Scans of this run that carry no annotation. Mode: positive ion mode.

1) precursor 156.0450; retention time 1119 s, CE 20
Masse 98.9759 Int. 1000
Masse 156.0431 Int. 562

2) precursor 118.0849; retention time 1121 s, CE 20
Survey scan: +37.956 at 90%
Masse 118.0871 Int. 1000

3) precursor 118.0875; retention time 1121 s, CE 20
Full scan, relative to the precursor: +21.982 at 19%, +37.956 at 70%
Masse 118.0875 Int. 1000

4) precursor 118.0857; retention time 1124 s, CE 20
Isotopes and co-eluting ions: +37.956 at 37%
Masse 118.0872 Int. 1000

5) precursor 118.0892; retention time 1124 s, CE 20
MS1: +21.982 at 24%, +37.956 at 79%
Masse 118.0880 Int. 1000

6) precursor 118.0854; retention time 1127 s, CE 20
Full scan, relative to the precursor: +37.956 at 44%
Masse 118.0870 Int. 1000

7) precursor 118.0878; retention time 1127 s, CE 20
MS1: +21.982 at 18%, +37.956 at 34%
Masse 118.0878 Int. 1000

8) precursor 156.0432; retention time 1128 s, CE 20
Masse 98.9770 Int. 1000

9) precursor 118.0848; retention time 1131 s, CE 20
Masse 118.0866 Int. 1000

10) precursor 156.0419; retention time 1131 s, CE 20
Masse 98.9759 Int. 1000

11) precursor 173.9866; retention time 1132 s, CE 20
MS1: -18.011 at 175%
Masse 118.0871 Int. 1000

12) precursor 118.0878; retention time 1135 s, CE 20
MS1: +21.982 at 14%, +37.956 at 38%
Masse 118.0866 Int. 1000

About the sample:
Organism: Homo sapiens
Mass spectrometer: Bruker Impact II QqTOF
Clinical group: compensated NAFLD-related cirrhosis
Material: serum
Method: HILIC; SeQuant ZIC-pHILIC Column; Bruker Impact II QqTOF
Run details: chromatography: HILIC; SeQuant ZIC-pHILIC Column
Study: Cirrhosis-related metabolomics study
